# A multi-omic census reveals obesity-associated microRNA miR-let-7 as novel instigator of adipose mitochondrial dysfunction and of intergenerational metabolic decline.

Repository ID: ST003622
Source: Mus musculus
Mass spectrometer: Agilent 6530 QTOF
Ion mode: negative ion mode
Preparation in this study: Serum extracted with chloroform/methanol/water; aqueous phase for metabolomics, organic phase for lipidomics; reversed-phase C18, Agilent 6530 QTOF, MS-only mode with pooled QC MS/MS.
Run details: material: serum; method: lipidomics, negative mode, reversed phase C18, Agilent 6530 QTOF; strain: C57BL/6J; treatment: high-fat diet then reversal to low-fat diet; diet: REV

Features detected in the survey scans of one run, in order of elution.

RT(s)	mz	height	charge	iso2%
277	154.999	1.7e3	-	-
277	798.537	1.5e3	1	-
277	776.581	1.2e3	-	-
277	685.536	1.2e3	-	-
278	1256.006	2.0e3	1	69
278	481.387	1.8e3	-	-
278	234.975	1.5e3	-	-
279	219.005	1.2e3	-	-
280	1021.527	1.6e3	1	-
280	888.131	1.4e3	-	-
280	403.119	1.1e3	-	-
280	970.556	2.4e3	-	-
280	779.559	1.4e3	1	-
281	830.560	2.9e3	1	-
281	983.527	2.0e3	1	27
281	217.122	1.7e3	-	-
281	997.561	1.6e3	1	-
281	1213.560	1.5e3	1	-
281	753.539	1.1e3	-	-
281	1147.525	2.5e3	1	-
281	991.553	1.2e3	1	-
282	777.558	1.5e3	-	-
282	752.535	2.5e3	-	-
282	454.116	2.4e3	-	-
282	805.583	1.9e3	-	-
282	806.595	1.7e3	-	-
282	395.241	1.1e3	-	-
283	764.546	2.5e3	1	-
283	740.530	1.2e3	-	-
283	850.558	1.2e3	-	-
283	717.567	2.7e3	-	-
283	411.347	1.5e3	-	-
283	972.552	1.5e3	-	-
284	817.561	2.1e3	1	-
284	288.013	1.5e3	-	-
284	978.569	2.4e3	1	-
285	225.004	2.8e3	-	-
285	254.220	1.7e3	-	-
285	944.560	3.1e3	1	-
285	856.575	1.7e3	-	-
285	446.370	1.4e3	-	-
286	796.553	2.2e3	1	-
286	917.606	1.9e3	-	-
286	718.548	1.7e3	-	-
286	1026.565	1.2e3	-	-
286	224.024	2.3e3	-	-
286	389.290	2.0e3	-	-
286	874.554	1.8e3	-	-
286	1002.568	1.7e3	1	-
286	129.053	1.4e3	-	-
287	659.512	2.7e3	1	-
287	499.171	2.4e3	-	-
287	137.032	1.1e3	-	-
287	430.156	3.1e3	-	-
287	466.313	1.9e3	-	-
287	560.473	1.8e3	-	-
287	746.576	1.5e3	-	-
287	295.171	1.1e3	-	-
287	456.995	2.7e3	-	-
287	503.371	2.6e3	-	-
287	161.046	2.3e3	-	-
287	655.525	1.9e3	-	-
287	376.175	1.8e3	-	-
287	223.141	1.8e3	-	-
287	1478.876	1.7e3	1	-
287	431.165	1.7e3	-	-
287	339.201	1.6e3	-	-
287	297.151	1.6e3	-	-
287	215.036	1.5e3	-	-
287	588.464	1.3e3	-	-
287	493.371	1.3e3	-	-
287	320.232	1.2e3	-	-
287	792.533	1.2e3	-	-
287	769.545	1.2e3	-	-
287	521.381	1.2e3	-	-
287	285.008	1.1e3	-	-
287	583.383	1.1e3	-	-
288	359.187	2.7e3	-	-
288	160.061	2.5e3	-	-
288	292.201	2.4e3	-	-
288	300.010	2.4e3	-	-
288	101.019	2.2e3	-	-
288	401.233	2.0e3	-	-
288	447.034	1.9e3	-	-
288	212.093	1.8e3	-	-
288	128.034	1.8e3	-	-
288	202.066	1.8e3	-	-
288	539.368	1.7e3	-	-
288	485.279	1.5e3	-	-
288	173.078	1.4e3	-	-
288	737.524	1.3e3	-	-
288	533.372	1.2e3	-	-
288	913.719	1.2e3	-	-
288	402.144	1.2e3	-	-
288	574.447	1.1e3	-	-
288	419.228	1.1e3	-	-
288	493.364	1.1e3	-	-
288	403.007	1.1e3	-	-
288	573.389	1.1e3	-	-
288	307.204	1.1e3	-	-
288	325.183	3.1e3	-	-
288	557.455	3.1e3	1	-
288	482.152	2.9e3	-	-
288	538.997	2.5e3	-	-
288	381.229	2.3e3	-	-
288	139.005	2.1e3	-	-
288	176.056	2.1e3	-	-
288	365.263	2.0e3	-	-
288	347.145	2.0e3	-	-
288	186.039	2.0e3	-	-
288	382.134	1.7e3	-	-
288	529.298	1.6e3	-	-
288	105.017	1.6e3	-	-
288	283.107	1.6e3	-	-
288	363.141	1.6e3	-	-
288	391.177	1.4e3	-	-
288	359.003	1.4e3	-	-
288	280.102	1.4e3	-	-
288	403.121	1.4e3	-	-
288	529.457	1.3e3	-	-
288	398.226	1.3e3	-	-
288	349.234	1.2e3	-	-
288	146.979	1.2e3	-	-
288	869.578	1.2e3	-	-
288	464.137	1.2e3	-	-
288	581.442	1.1e3	-	-
288	800.546	1.1e3	-	-
289	787.595	3.0e3	-	-
289	373.202	2.9e3	-	-
289	373.010	2.8e3	-	-
289	551.031	2.8e3	-	-
289	335.033	2.7e3	-	-
289	763.588	2.4e3	-	-
289	363.249	2.4e3	-	-
289	209.005	2.3e3	-	-
289	118.969	2.3e3	-	-
289	135.029	2.0e3	-	-
289	335.219	2.0e3	-	-
289	483.142	2.0e3	-	-
289	365.033	1.9e3	-	-
289	454.120	1.9e3	-	-
289	621.000	1.8e3	-	-
289	130.944	1.7e3	-	-
289	417.327	1.5e3	-	-
289	297.146	1.5e3	-	-
289	169.014	1.4e3	-	-
289	425.256	1.4e3	-	-
289	703.002	1.3e3	-	-
289	185.042	1.3e3	-	-
289	579.409	1.3e3	-	-
289	321.003	1.3e3	-	-
289	160.974	1.2e3	-	-
289	869.563	1.2e3	-	-
289	104.033	1.2e3	-	-
289	467.310	1.1e3	-	-
289	174.002	3.2e3	-	-
289	101.005	3.1e3	-	-
289	449.150	3.1e3	-	-
289	501.375	3.1e3	-	-
289	154.999	3.0e3	-	-
289	441.253	2.7e3	-	-
289	150.999	2.6e3	-	-
289	276.992	2.6e3	-	-
289	363.324	2.1e3	-	-
289	627.017	2.1e3	-	-
289	203.031	1.9e3	-	-
289	1051.569	1.6e3	-	-
289	855.538	1.5e3	-	-
289	435.185	1.5e3	-	-
289	361.128	1.5e3	-	-
289	134.046	1.4e3	-	-
289	884.557	1.3e3	-	-
289	321.213	1.3e3	-	-
289	180.974	1.3e3	-	-
289	349.131	1.2e3	-	-
289	455.011	1.2e3	-	-
289	633.034	1.1e3	-	-
289	1440.856	1.1e3	-	-
289	297.245	1.1e3	-	-
290	269.090	2.5e3	-	-
290	325.310	2.1e3	-	-
290	198.026	2.1e3	-	-
290	382.011	2.0e3	-	-
290	292.030	1.6e3	-	-
290	220.082	1.5e3	-	-
290	110.976	1.4e3	-	-
290	417.034	1.4e3	-	-
290	473.279	1.3e3	-	-
290	115.030	1.3e3	-	-
290	481.169	1.3e3	-	-
290	347.149	2.3e3	-	-
290	157.083	1.1e3	-	-
291	795.532	2.2e3	-	-
291	113.988	2.1e3	-	-
291	101.933	1.7e3	-	-
291	875.562	1.4e3	-	-
291	242.067	1.3e3	-	-
291	100.040	1.1e3	-	-
291	672.521	2.0e3	-	-
291	388.028	1.5e3	-	-
